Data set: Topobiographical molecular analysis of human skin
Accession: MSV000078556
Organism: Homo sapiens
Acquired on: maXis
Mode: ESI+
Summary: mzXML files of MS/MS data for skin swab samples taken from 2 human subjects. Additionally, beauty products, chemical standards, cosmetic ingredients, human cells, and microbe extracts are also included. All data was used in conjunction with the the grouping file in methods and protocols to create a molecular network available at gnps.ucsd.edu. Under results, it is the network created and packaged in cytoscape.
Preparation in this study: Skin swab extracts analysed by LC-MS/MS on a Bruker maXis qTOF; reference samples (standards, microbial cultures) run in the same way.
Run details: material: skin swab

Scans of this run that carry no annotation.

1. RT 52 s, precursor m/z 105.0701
dominant: 105.069
intermediate: 103.053

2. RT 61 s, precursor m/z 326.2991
dominant: 285.277, 286.284, 303.286
intermediate: 107.087, 121.100, 123.118, 153.128, 267.264, 304.296
minor: 110.055, 113.134, 125.133, 132.049, 135.047, 137.135, 142.167, 151.147, 166.166, 187.000, 191.190, 205.188, 229.202, 237.028, 247.243, 249.264, 252.981, 256.070, 265.244

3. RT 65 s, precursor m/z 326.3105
dominant: 285.277
intermediate: 117.091, 267.266, 286.278, 303.288
minor: 95.084, 98.991, 103.074, 105.068, 110.101, 111.138, 121.100, 123.112, 125.095, 126.133, 135.111, 137.135, 141.163, 167.182, 179.001, 181.154, 194.187, 199.170, 265.065, 268.269, 287.274, 305.293, 326.307

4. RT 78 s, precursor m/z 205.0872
dominant: 188.069
intermediate: 115.054, 117.056, 118.064, 143.072, 144.079, 146.059, 159.091, 189.073
minor: 90.043, 91.052, 115.849, 116.056, 126.974, 127.051, 130.065, 131.069, 132.080, 141.053, 142.064, 144.042, 145.089, 147.064, 155.056, 160.092, 170.060, 172.107, 188.021

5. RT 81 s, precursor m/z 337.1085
dominant: 93.033, 105.033, 120.080, 127.044, 166.082, 172.072, 188.069, 190.078, 205.097, 214.116, 217.034, 223.108, 242.028, 244.095, 249.138, 250.939, 254.952, 277.187, 280.120, 298.155

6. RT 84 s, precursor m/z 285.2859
dominant: 89.051, 103.075, 109.099, 117.094, 125.128, 129.103, 139.114, 139.147, 149.128, 151.144, 153.067, 153.125, 164.150, 171.136, 173.153, 178.156, 187.168, 191.180, 194.978, 201.187, 211.106, 215.199, 243.226, 247.240, 248.244, 267.964, 270.175, 283.147

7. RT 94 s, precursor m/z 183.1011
dominant: 183.098
intermediate: 137.100, 141.955, 181.083
minor: 97.970, 113.965, 117.977, 123.042, 133.033, 135.061, 145.923, 151.037, 156.065, 163.046, 165.094

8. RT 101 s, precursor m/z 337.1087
dominant: 137.004, 164.076, 181.084, 182.086, 183.100, 188.096, 218.007, 219.086, 250.118, 258.011, 258.251, 283.111, 318.048

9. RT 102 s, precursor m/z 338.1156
dominant: 135.045, 181.081
intermediate: 140.909, 151.100, 179.003, 183.097, 206.096, 243.028, 316.143, 336.136

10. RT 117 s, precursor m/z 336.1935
dominant: 121.063, 130.047, 147.076, 176.058, 180.065, 188.072, 189.049, 189.120, 192.854, 266.035, 276.900, 299.066, 307.117, 311.049, 316.027, 336.192

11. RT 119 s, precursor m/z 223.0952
dominant: 223.093
intermediate: 95.063, 111.107, 131.050, 181.119, 204.076, 207.100
minor: 109.100, 121.066, 141.963, 147.078, 149.057, 207.029, 221.071

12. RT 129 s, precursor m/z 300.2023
dominant: 133.085, 137.057, 283.173
intermediate: 134.090, 177.109, 221.140, 239.149, 239.232, 257.243, 275.259, 284.178
minor: 103.073, 115.052, 122.033, 123.040, 138.089, 163.074, 165.057, 166.084, 169.067, 171.099, 178.111, 195.119, 203.934, 226.101, 265.156, 271.101, 283.221

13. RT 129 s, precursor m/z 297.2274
dominant: 133.084, 149.116, 177.110, 283.173
intermediate: 117.092, 131.105, 150.075, 195.120, 239.010, 257.246, 275.256, 295.111
minor: 92.061, 112.088, 121.078, 129.105, 145.048, 150.122, 151.123, 156.003, 168.086, 173.144, 239.233, 241.064, 258.251, 261.107, 280.145, 294.128

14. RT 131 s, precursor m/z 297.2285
dominant: 133.085, 257.246, 283.174
intermediate: 117.092, 149.116, 177.111, 195.123, 239.144, 239.235, 258.251
minor: 99.037, 129.090, 131.104, 151.097, 157.083, 158.995, 167.108, 172.042, 173.152, 193.050, 214.027, 219.207, 224.105, 235.049, 237.224, 257.219, 265.166, 275.261

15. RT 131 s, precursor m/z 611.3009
dominant: 611.297
intermediate: 197.095, 198.032, 208.052, 225.079, 242.102, 253.116, 269.095, 270.015, 379.153, 407.183, 411.167, 496.231, 519.220, 593.271
minor: 160.027, 164.122, 189.082, 205.086, 227.065, 241.076, 243.088, 255.063, 277.098, 364.174, 408.178, 431.204, 443.971

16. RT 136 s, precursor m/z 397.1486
dominant: 209.077, 397.144
intermediate: 167.069, 208.112, 252.100, 308.672, 345.252, 386.216
minor: 133.102, 148.059, 185.164, 201.127, 214.113, 259.089, 270.054, 283.107, 286.170, 345.136

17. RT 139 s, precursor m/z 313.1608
dominant: 313.160
intermediate: 149.058
minor: 105.035, 106.036, 110.099, 114.977, 130.026, 137.949, 138.094, 151.035, 153.092, 155.073, 173.124, 185.082, 209.071, 211.169, 223.888, 227.091, 238.094, 253.089, 254.105, 263.084, 264.073, 270.244, 271.268, 300.067, 301.063, 305.102

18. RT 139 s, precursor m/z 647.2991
dominant: 647.297
intermediate: 407.189, 423.197, 429.178, 433.169, 439.113, 626.292
minor: 97.063, 163.072, 205.097, 226.137, 263.056, 277.075, 298.131, 312.193, 318.104, 325.168, 347.168, 352.127, 377.181, 418.153, 420.169, 432.176, 460.263, 578.952, 584.611, 625.323, 640.309

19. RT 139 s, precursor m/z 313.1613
dominant: 313.159
intermediate: 149.057
minor: 105.034, 106.046, 121.050, 141.092, 163.115, 168.062, 178.998, 189.082, 193.039, 197.957, 209.082, 212.083, 212.103, 229.073, 248.040, 253.258, 254.108, 254.247, 264.147, 274.078, 277.085, 290.105, 294.070, 297.119, 310.130, 311.131

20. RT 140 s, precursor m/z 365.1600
dominant: 103.066, 115.045, 122.983, 129.100, 159.115, 163.107, 167.066, 179.994, 181.052, 186.122, 187.143, 189.060, 195.033, 196.053, 213.109, 235.134, 275.188, 289.073, 316.702, 335.178, 336.118, 353.654, 363.169
intermediate: 126.024, 143.114, 182.070, 190.040, 214.071

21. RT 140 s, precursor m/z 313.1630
dominant: 313.159
intermediate: 126.051, 149.058, 226.062
minor: 99.043, 113.064, 145.098, 150.937, 151.974, 158.028, 179.081, 190.026, 191.075, 193.056, 196.058, 207.103, 213.013, 224.129, 245.050, 250.080, 271.078, 271.258, 272.274, 297.116, 298.126, 308.120, 308.163, 311.177

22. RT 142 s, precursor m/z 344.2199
dominant: 133.085, 163.073, 327.201
intermediate: 105.032, 164.081, 177.112, 215.103, 221.140, 239.146, 260.066, 283.170, 328.206
minor: 107.048, 143.084, 149.062, 151.074, 151.096, 153.976, 171.102, 195.126, 207.129, 229.115, 235.158, 243.078, 257.035, 274.197, 294.039, 329.264

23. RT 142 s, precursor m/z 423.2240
dominant: 423.218
intermediate: 123.042, 149.055, 157.110, 177.053, 250.105, 251.125, 262.937, 271.111, 295.118, 295.162, 332.120, 336.176, 338.001, 343.186, 356.840, 385.118, 398.153, 398.242, 407.125, 414.710, 421.262
minor: 81.919, 130.098, 150.076, 205.089, 263.132, 408.056

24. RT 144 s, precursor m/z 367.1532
dominant: 365.133
intermediate: 207.118, 348.150, 367.154
minor: 105.070, 120.076, 153.094, 162.090, 167.028, 183.106, 213.109, 220.081, 229.118, 231.093, 245.102, 259.165, 308.162, 322.838, 325.131, 337.164, 357.140, 365.085

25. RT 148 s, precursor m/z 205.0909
dominant: 205.089
intermediate: 171.101, 183.075, 187.097
minor: 89.085, 95.021, 109.058, 139.048, 143.991, 145.012, 145.100, 145.928, 153.090, 162.009, 163.029, 179.078, 186.089, 186.950, 189.045, 193.045, 197.009

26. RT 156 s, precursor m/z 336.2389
dominant: 217.143, 336.239
intermediate: 99.051, 106.052, 120.081, 130.047, 145.067, 159.080, 166.091, 173.089, 193.125, 199.131, 218.145, 228.060, 239.102, 243.121, 267.164, 269.056, 276.066, 312.028, 327.084
minor: 321.159

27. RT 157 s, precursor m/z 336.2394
dominant: 217.142, 336.237
intermediate: 143.089, 183.067, 217.046, 218.146, 221.021, 225.104, 231.085, 233.069, 334.185
minor: 102.947, 109.102, 120.079, 142.061, 188.015, 199.132, 205.100, 231.814, 232.165, 246.109, 257.852, 261.151, 262.148, 275.265

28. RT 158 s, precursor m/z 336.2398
dominant: 217.141, 336.238
intermediate: 199.131, 218.147
minor: 96.049, 107.035, 109.101, 119.048, 138.030, 175.096, 176.142, 183.105, 200.142, 217.987, 229.109, 249.141, 255.069, 257.054, 261.131, 263.166, 265.069, 285.118, 316.210, 334.215

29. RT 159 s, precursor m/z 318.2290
dominant: 199.132, 318.226
intermediate: 200.134
minor: 95.088, 100.078, 102.091, 105.033, 115.037, 121.065, 134.033, 137.053, 147.045, 150.064, 151.076, 163.033, 174.119, 186.154, 191.110, 195.122, 216.091, 218.063, 226.095, 232.071, 247.022, 264.134, 265.144, 266.135, 283.139

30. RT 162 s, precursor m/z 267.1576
dominant: 249.110, 267.155
intermediate: 120.079, 250.112, 265.139
minor: 115.053, 116.061, 127.055, 128.062, 129.070, 141.069, 142.074, 144.055, 157.043, 159.077, 173.060, 174.064, 185.050, 187.076, 188.082, 190.060, 191.105, 202.085, 204.074, 207.099, 219.097, 231.094, 251.115
